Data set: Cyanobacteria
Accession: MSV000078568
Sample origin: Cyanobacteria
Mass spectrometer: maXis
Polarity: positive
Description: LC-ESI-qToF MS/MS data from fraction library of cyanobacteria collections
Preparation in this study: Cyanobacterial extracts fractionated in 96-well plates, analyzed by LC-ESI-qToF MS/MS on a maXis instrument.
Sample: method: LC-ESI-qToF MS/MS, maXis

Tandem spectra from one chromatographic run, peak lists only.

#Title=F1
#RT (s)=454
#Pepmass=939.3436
201.163	22
255.209	22
273.220	56
274.222	24
481.292	22
857.459	25
875.474	28
876.475	23
877.487	33
893.465	26
903.501	67
904.504	33
905.514	21
921.520	100
922.513	44
935.517	41
936.515	32
937.506	34

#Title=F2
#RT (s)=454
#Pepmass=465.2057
121.098	61
148.075	57
159.118	77
189.171	62
218.116	89
218.192	64
242.284	70
243.288	86
257.225	54
258.900	55
276.951	55
300.108	76
317.173	100
318.162	61
355.188	68
363.201	55
438.741	66
463.290	80

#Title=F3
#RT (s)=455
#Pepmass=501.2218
125.021	44
175.147	47
190.086	44
201.134	52
241.090	46
275.234	52
307.164	47
329.116	42
381.243	64
382.250	56
409.239	65
410.239	69
441.266	49
455.278	100
465.215	42
480.262	46
481.226	45
482.252	50

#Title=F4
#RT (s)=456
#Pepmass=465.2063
107.087	32
109.067	40
177.062	67
177.128	38
194.038	42
195.115	38
242.280	44
289.213	42
317.254	34
332.953	41
362.269	38
367.186	35
377.124	34
379.849	32
383.153	38
454.264	38
463.277	100
463.300	50

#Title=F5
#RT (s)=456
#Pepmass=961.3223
228.069	33
273.217	40
274.222	51
376.236	32
434.409	29
465.295	75
594.410	30
885.542	30
917.521	100
918.520	33
918.601	28
920.521	29
941.540	49
944.497	30
946.534	29
956.505	30
957.471	31
957.534	45

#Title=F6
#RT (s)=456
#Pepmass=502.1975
148.077	79
158.960	89
165.094	100
187.152	92
213.163	85
265.119	79
306.084	85
381.238	74
409.238	92
430.243	83
432.342	85
445.166	83
451.748	98
461.271	74
464.332	79
466.878	92
469.241	94
482.260	83

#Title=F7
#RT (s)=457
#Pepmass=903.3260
273.223	80
439.281	100
440.286	74
447.250	69
567.269	39
585.284	52
629.273	82
632.261	35
859.504	36
860.513	53
882.522	56
884.523	36
885.491	41
886.503	52
887.501	38
899.515	37
900.519	34
901.532	50

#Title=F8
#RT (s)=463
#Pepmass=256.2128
113.055	76
137.132	80
139.113	74
145.123	76
170.972	78
175.152	90
185.224	88
186.988	100
188.127	94
189.092	92
195.906	50
197.896	92
215.012	78
238.148	88
239.140	86

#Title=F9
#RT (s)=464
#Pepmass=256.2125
81.004	68
110.042	81
116.103	89
121.098	88
121.126	96
149.129	79
162.981	74
167.071	89
171.086	100
173.130	70
186.988	79
189.061	81
195.137	81
197.904	86
210.083	75
223.169	96
239.152	75
240.144	82

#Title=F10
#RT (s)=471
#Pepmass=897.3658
153.057	10
257.226	8
273.220	36
274.221	16
407.256	8
425.266	100
426.271	17
427.266	10
461.297	7
625.319	7
863.498	10
863.543	11
879.498	7
879.539	8
881.488	9
882.499	11
894.486	9
895.508	13

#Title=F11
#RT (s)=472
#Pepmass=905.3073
150.101	58
153.060	58
161.019	56
273.219	84
294.936	95
306.126	59
454.277	59
505.260	59
590.308	70
865.541	72
887.527	60
887.574	89
888.513	57
901.532	84
902.555	95
903.453	80
903.498	100
903.565	92

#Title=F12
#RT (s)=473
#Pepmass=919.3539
173.022	55
273.219	54
437.261	70
447.249	100
448.255	51
449.265	44
452.284	46
453.253	41
493.257	70
494.262	59
495.267	56
526.250	46
631.277	41
789.998	41
876.539	50
915.472	38
917.506	62
917.554	45

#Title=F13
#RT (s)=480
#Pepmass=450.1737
161.130	51
169.192	50
173.018	44
177.075	56
187.108	43
252.983	49
265.113	58
269.113	51
316.164	50
341.232	48
348.233	57
364.382	57
372.875	44
389.214	55
418.219	46
435.256	51
447.319	46
448.254	100

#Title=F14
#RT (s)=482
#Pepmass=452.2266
109.105	38
143.091	43
175.147	38
176.068	34
177.079	100
177.167	37
181.085	59
202.083	34
209.182	41
210.109	35
221.041	36
258.218	34
259.233	34
391.214	35
410.349	41
413.262	41
431.742	40
450.255	97

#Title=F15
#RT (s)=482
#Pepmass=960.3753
257.078	61
273.219	88
379.287	60
407.256	62
525.263	60
537.283	77
538.321	90
553.333	100
591.283	70
730.972	64
919.503	91
926.561	68
939.571	65
942.532	74
943.557	65
957.562	73
958.503	83
958.555	67

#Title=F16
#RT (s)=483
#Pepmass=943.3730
153.053	21
177.122	19
273.223	57
425.268	41
426.273	48
499.298	19
517.306	20
523.264	47
569.305	53
633.306	21
650.310	30
881.562	26
900.558	31
925.541	100
926.543	33
927.546	35
940.522	31
941.535	97

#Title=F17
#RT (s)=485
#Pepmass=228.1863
59.912	33
120.859	44
128.949	80
143.958	33
144.001	47
145.929	89
157.066	36
158.965	63
158.982	56
163.968	33
168.176	40
181.961	39
186.955	100
193.152	33
194.124	36
197.048	38
210.216	36
222.994	38

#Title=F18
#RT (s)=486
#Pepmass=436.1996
121.098	27
147.124	35
150.025	27
151.075	26
162.051	100
163.055	26
188.152	24
219.069	26
235.120	29
285.180	39
334.177	36
382.739	27
388.181	24
415.743	30
418.283	31
433.152	29
433.274	31
434.162	32

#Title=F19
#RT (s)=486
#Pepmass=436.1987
135.124	42
149.135	31
162.052	100
162.078	33
163.063	30
174.011	32
188.075	27
188.157	27
201.097	34
227.030	29
228.108	29
251.241	30
270.109	38
301.216	35
393.169	31
394.258	41
434.161	44
434.278	63

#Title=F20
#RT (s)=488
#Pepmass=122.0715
87.895	40
106.059	28
107.071	100
108.066	27

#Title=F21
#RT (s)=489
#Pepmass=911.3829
153.053	28
161.131	8
203.176	7
229.191	8
259.135	7
271.198	12
273.220	28
275.224	7
407.253	10
425.264	100
426.271	28
437.304	11
487.305	10
619.315	7
893.536	7
894.549	8
907.509	7
908.517	9

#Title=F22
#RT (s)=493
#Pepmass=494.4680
171.032	52
226.949	53
242.287	100
276.865	52
285.110	54
411.225	53
429.218	70
452.218	55
454.748	54
455.210	52
463.762	51
464.105	61
466.762	54
472.257	64
473.228	55
473.783	61
479.343	61
484.276	68

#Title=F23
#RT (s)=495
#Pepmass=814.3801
268.092	66
338.202	26
355.183	37
356.191	30
363.186	23
387.242	28
422.236	28
455.312	41
540.306	100
541.315	34
545.266	34
771.486	27
784.417	24
796.517	24
810.466	24
811.593	27
812.492	35
814.390	30

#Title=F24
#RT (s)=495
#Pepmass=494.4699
187.048	75
221.127	76
228.183	68
288.914	89
289.203	68
425.210	77
433.270	69
435.704	89
443.215	69
453.366	69
456.260	71
456.736	75
463.831	77
475.278	85
476.190	68
476.285	72
491.311	100
492.810	72

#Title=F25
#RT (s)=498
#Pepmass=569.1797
215.169	41
226.951	48
359.181	41
362.927	68
430.916	75
465.294	100
505.291	43
509.284	77
510.271	41
511.779	42
529.270	41
539.241	41
559.349	45
565.329	68
565.359	83
567.183	54
567.291	46
567.325	43

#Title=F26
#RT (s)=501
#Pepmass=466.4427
107.963	11
152.082	11
196.089	13
273.219	13
293.207	12
372.226	16
396.198	11
401.742	13
420.253	13
442.681	11
444.760	11
446.260	13
448.254	12
454.749	12
463.298	18
463.789	15
464.276	100
464.349	14

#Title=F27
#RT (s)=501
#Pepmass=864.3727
99.951	11
135.117	16
177.165	11
240.059	12
273.221	42
274.071	12
274.218	14
300.090	33
316.081	28
531.293	16
544.310	16
548.299	57
549.301	15
572.301	35
590.309	100
591.307	64
592.316	14
848.542	12

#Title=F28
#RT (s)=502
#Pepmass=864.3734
255.210	5
273.221	21
274.071	6
274.225	7
300.084	8
316.078	8
318.097	7
530.294	9
531.293	4
548.302	23
549.304	14
572.297	15
573.301	9
574.318	4
590.311	100
591.315	38
592.314	6
846.523	5

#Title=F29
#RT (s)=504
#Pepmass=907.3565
151.111	32
163.149	31
255.211	52
273.219	100
275.231	31
426.275	43
451.246	31
573.305	30
619.303	33
633.300	42
833.527	28
846.488	29
863.538	42
864.545	33
889.503	29
903.492	44
903.574	32
905.518	95

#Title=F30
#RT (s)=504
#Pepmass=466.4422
109.099	55
133.085	74
151.070	55
151.107	53
226.946	49
241.040	60
242.280	100
297.227	49
307.227	48
311.156	67
349.868	49
359.401	55
401.275	51
421.350	49
447.294	70
449.734	67
464.308	96

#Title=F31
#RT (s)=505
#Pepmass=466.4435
141.131	48
168.138	45
243.294	44
293.267	45
321.750	45
322.664	45
323.251	45
328.084	45
349.860	45
409.266	47
424.763	49
425.251	55
448.164	45
463.297	100
463.767	46
463.800	52
464.293	71
464.473	45

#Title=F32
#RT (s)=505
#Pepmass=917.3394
257.223	23
439.284	58
440.282	38
600.287	51
643.276	48
644.309	25
645.296	33
873.496	25
874.523	100
875.519	78
876.531	41
877.560	23
895.532	31
896.521	45
913.436	26
913.538	28
914.540	27
915.493	72

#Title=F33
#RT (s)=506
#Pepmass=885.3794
153.006	26
259.162	23
273.136	22
431.156	30
591.115	20
609.124	22
837.279	22
838.283	29
863.256	35
864.258	60
865.268	37
866.266	33
867.284	100
868.290	84
869.291	24
881.260	70
882.263	73
883.263	65

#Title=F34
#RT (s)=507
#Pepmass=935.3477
273.144	39
435.120	40
436.119	35
439.145	39
451.109	82
479.102	50
479.132	60
480.141	38
481.135	37
489.100	44
535.111	79
661.107	98
662.115	100
891.271	73
893.245	33
931.235	40
932.252	33
933.258	67

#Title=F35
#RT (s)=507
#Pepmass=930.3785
273.150	41
410.109	31
427.156	32
451.110	38
479.138	52
569.176	31
661.097	63
864.284	30
881.271	54
882.263	39
886.263	100
887.248	81
888.282	69
889.278	50
891.280	58
926.267	38
926.308	30
928.245	51

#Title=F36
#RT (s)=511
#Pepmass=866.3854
226.951	22
273.220	25
298.066	19
300.084	32
316.086	27
425.269	54
427.282	26
443.275	26
548.296	39
549.299	20
572.302	23
590.304	100
591.311	42
592.328	21
835.536	22
853.560	21
863.525	31
864.536	38

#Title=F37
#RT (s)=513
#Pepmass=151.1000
46.060	8
84.048	9
103.053	9
107.071	8
110.004	8
120.078	26
121.083	11
121.104	11
123.090	11
132.979	9
134.095	32
135.061	9
135.102	100
136.105	18
137.111	11
148.108	8
149.022	22

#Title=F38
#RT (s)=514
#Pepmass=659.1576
156.145	47
157.004	40
243.946	40
255.173	38
337.152	37
339.298	54
352.220	56
386.241	44
425.279	38
470.125	37
524.802	38
578.252	64
620.265	37
638.291	56
639.843	39
655.271	72
656.264	82
657.365	100

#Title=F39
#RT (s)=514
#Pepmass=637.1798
91.054	17
119.081	21
147.113	28
173.141	21
226.946	17
337.021	87
338.016	19
362.911	21
393.084	100
394.085	21
395.088	21
525.183	55
526.166	21
581.239	85
582.239	26
583.249	24
626.365	19
635.429	19

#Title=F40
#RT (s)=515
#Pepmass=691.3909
160.121	80
171.110	75
177.154	66
229.143	66
234.996	72
239.070	66
396.169	100
399.213	77
419.102	66
430.924	80
437.321	71
466.307	66
571.286	77
626.088	67
660.013	71
678.582	74
687.494	67
689.430	69

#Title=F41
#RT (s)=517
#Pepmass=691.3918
141.063	69
158.965	70
203.117	81
221.077	69
226.945	70
299.155	70
338.188	100
381.061	67
399.205	84
401.945	98
528.160	67
539.307	78
576.311	73
631.457	69
672.881	78
677.866	87
680.869	94
687.486	92

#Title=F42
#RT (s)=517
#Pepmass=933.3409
185.024	12
273.220	20
349.109	12
397.268	15
447.252	13
613.255	12
613.304	13
648.278	11
657.299	15
658.296	22
727.482	11
862.589	13
889.508	18
890.548	15
893.510	13
893.585	15
929.533	17
931.529	100

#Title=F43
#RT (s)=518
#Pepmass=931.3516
273.219	49
439.292	29
491.287	30
507.305	24
571.277	28
613.311	38
647.250	25
656.312	25
657.296	100
658.308	36
870.519	25
888.535	39
889.520	55
911.600	29
927.550	25
927.589	26
928.540	37
929.539	60

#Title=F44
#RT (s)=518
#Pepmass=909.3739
163.147	25
226.949	23
255.207	50
273.220	100
274.219	28
275.221	34
439.277	28
555.276	23
573.283	26
591.291	64
600.310	24
601.322	29
639.326	21
863.498	38
891.529	26
895.538	24
905.524	57
907.504	23

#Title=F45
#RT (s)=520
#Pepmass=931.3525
257.234	15
273.223	15
274.222	15
310.083	16
439.304	16
489.263	16
511.266	22
613.317	36
657.297	100
658.303	36
801.494	18
889.539	17
890.582	16
893.523	18
907.544	17
911.533	20
927.542	32
929.538	23

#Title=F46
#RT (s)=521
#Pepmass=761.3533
153.055	88
159.116	73
184.082	100
226.952	75
244.099	75
251.106	72
255.104	78
266.082	87
268.962	70
288.933	70
338.125	72
361.251	73
381.219	78
420.888	80
467.308	72
693.522	72
719.052	72
758.558	72

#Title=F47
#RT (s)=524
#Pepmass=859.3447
99.081	19
268.959	19
300.090	21
318.102	24
548.289	26
572.300	20
587.879	20
590.309	100
591.308	20
788.528	22
815.515	33
816.521	31
840.575	19
845.538	21
855.542	21
856.522	31
857.511	22
857.631	25

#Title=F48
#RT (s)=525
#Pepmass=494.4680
144.073	53
149.025	57
175.150	92
242.278	100
276.106	58
303.014	52
359.879	62
395.729	52
404.365	55
420.222	58
435.246	65
453.227	67
455.209	74
463.739	53
466.727	70
483.235	53
491.295	58
492.294	56

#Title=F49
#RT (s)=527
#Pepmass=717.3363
171.115	85
177.109	73
185.153	88
201.167	65
226.940	82
229.013	67
273.126	80
281.185	68
294.929	80
305.909	67
374.196	67
409.269	67
466.539	83
495.565	80
521.357	80
675.881	95
714.932	100
715.475	65

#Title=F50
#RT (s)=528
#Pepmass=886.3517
149.101	28
186.140	30
273.219	39
338.213	29
426.263	42
427.279	36
429.260	55
442.264	37
612.290	60
613.281	35
820.532	30
865.526	29
868.517	75
869.553	47
870.505	31
882.516	49
883.538	43
884.533	100

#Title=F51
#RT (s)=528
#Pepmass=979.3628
188.152	55
299.196	64
307.210	54
393.232	58
477.245	55
547.246	64
623.278	54
647.300	61
702.858	80
776.556	56
929.574	63
935.508	70
935.566	88
938.501	62
943.524	65
975.553	65
976.538	73
977.559	100

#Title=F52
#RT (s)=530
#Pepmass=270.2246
98.074	77
128.085	100
158.960	61
170.193	72
182.954	89
237.133	70

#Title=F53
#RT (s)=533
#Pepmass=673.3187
139.069	69
153.053	65
172.116	60
203.188	81
237.235	88
263.237	76
287.196	100
375.287	61
507.261	60
516.246	75
531.525	60
538.290	64
639.874	74
643.367	71
651.544	65
656.414	63
670.515	81
671.498	100

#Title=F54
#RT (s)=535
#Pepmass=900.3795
121.100	55
167.143	46
177.051	40
189.162	39
256.210	55
257.221	40
435.247	90
607.321	61
631.289	56
632.277	45
831.509	51
833.519	40
861.524	75
862.533	65
865.527	43
883.521	61
897.534	51
898.553	100

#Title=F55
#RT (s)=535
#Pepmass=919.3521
95.098	33
309.211	34
351.130	38
353.064	38
395.342	35
425.256	54
447.249	100
573.313	39
632.301	39
635.277	84
637.286	34
875.533	76
877.529	37
899.546	34
915.483	35
916.546	70
917.496	57
917.546	50

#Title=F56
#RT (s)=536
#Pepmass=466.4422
128.116	16
147.117	18
186.102	22
190.085	19
217.162	16
231.026	17
243.282	17
270.816	21
283.177	20
294.147	20
326.989	18
345.112	18
391.222	19
401.131	17
438.220	17
449.256	18
463.770	18
464.309	100

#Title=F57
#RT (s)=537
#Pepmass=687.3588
206.122	38
265.236	44
275.235	37
283.935	39
321.882	43
383.312	38
452.319	38
528.790	40
541.540	39
555.230	45
558.291	38
603.458	36
622.393	36
633.502	45
668.386	39
683.412	59
684.350	40
684.442	100

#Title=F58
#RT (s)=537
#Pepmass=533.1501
226.951	18
326.100	17
333.061	18
335.112	16
397.202	17
477.265	20
488.246	20
500.214	36
501.223	28
505.255	28
506.257	17
509.211	20
515.240	100
516.244	54
517.239	29
519.248	24
530.294	17
531.388	17

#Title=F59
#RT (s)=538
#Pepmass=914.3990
273.220	81
275.235	47
397.271	56
423.248	38
425.264	100
426.278	38
473.254	40
573.286	53
621.317	51
635.371	48
865.518	79
866.525	40
875.534	73
877.509	46
887.514	37
897.539	39
912.515	43
912.563	71

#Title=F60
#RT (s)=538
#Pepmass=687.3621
128.987	56
156.994	40
162.103	43
163.144	48
193.124	40
257.222	39
265.965	65
320.252	43
400.680	55
427.831	40
531.840	41
564.849	42
649.264	46
675.896	40
679.372	42
683.431	100
684.439	51
685.429	65

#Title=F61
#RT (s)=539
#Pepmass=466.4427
121.102	3
135.038	3
148.118	3
151.073	3
155.060	3
190.083	9
191.102	3
197.082	3
200.147	3
208.184	3
242.279	5
315.226	3
376.189	3
419.250	3
440.234	3
463.281	8
464.312	100
464.401	3

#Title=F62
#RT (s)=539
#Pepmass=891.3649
226.950	36
269.703	39
273.219	52
297.247	39
419.250	50
450.267	69
466.522	57
559.313	40
739.399	38
847.555	84
848.560	89
849.542	59
864.486	37
870.987	41
887.509	45
888.508	36
889.495	61
889.516	100

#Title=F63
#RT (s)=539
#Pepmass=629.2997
135.001	34
148.043	30
165.017	36
220.943	46
244.133	32
273.191	43
301.219	28
315.845	31
319.224	29
326.043	28
377.286	30
395.298	36
489.413	32
497.773	29
584.366	29
626.315	55
627.380	100
627.476	29

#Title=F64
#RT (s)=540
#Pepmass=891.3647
258.239	37
273.223	38
407.658	39
448.247	47
450.274	78
463.247	41
465.256	38
466.277	47
467.536	44
572.295	37
603.305	41
821.530	40
847.554	100
848.550	84
849.542	37
887.522	66
889.491	84
889.552	44

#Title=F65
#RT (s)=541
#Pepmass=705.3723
73.039	50
139.075	48
221.174	47
226.948	99
279.197	49
301.206	47
302.222	64
448.241	50
449.295	83
461.113	49
465.242	56
466.225	67
466.552	56
479.251	48
498.903	47
659.425	48
701.555	47
703.519	100

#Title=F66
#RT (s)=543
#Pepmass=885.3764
153.052	23
203.180	20
257.225	29
273.220	35
275.239	25
425.266	100
426.273	39
429.264	32
457.259	29
459.304	23
466.534	26
609.309	22
867.537	81
868.533	41
881.516	51
882.516	47
883.533	39
883.581	20

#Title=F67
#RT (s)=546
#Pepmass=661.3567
108.993	61
133.087	61
147.115	60
158.101	59
189.166	91
226.953	68
233.133	67
385.841	67
409.305	100
410.309	79
463.111	93
490.322	61
623.934	69
625.794	60
631.867	67
657.516	63
659.395	88
661.363	69

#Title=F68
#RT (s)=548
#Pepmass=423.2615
125.058	56
133.094	56
151.077	87
153.056	81
171.063	76
217.094	57
217.200	66
220.931	66
241.170	63
255.069	67
268.271	67
285.146	69
288.917	100
303.260	56
341.202	56
359.238	67
376.101	56
420.235	60

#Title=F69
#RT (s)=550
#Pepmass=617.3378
172.117	38
257.228	39
269.106	41
271.075	40
299.151	48
315.056	44
316.052	39
333.070	100
447.109	44
521.226	65
523.230	39
577.283	69
582.887	51
606.841	64
608.867	46
614.339	39
615.217	56
617.343	94

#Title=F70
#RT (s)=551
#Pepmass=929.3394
195.112	40
220.075	51
273.217	56
425.266	68
471.238	42
494.568	65
575.255	51
865.528	49
884.556	40
886.496	43
887.508	60
888.495	44
889.550	100
890.533	69
909.543	41
925.546	53
926.587	42
927.546	70

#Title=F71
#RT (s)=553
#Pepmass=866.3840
147.112	16
175.146	17
257.228	27
273.219	36
275.238	16
361.252	23
397.273	21
425.265	100
426.271	44
427.279	34
443.279	27
532.310	14
562.322	15
821.532	16
833.539	19
848.542	14
851.532	23
864.522	24

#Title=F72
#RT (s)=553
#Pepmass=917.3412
146.101	40
217.150	40
256.221	51
256.951	40
257.228	46
382.440	40
424.898	46
425.261	100
466.528	84
467.539	60
471.245	40
542.254	41
582.344	41
606.303	66
896.556	58
897.510	43
913.546	74
915.554	57

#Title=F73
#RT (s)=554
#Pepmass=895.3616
121.096	20
133.101	17
135.114	16
231.168	16
255.209	38
257.228	19
273.219	100
275.054	16
315.229	18
549.277	30
582.303	19
605.309	74
606.311	20
619.318	20
621.296	15
877.530	19
891.538	22
893.548	17

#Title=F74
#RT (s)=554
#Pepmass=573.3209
155.066	79
168.055	71
197.121	51
278.041	78
288.916	64
303.902	49
317.134	54
407.220	88
419.261	49
447.243	53
476.737	50
499.236	76
531.411	51
570.314	100
570.369	54
571.275	40
571.327	40
573.326	65
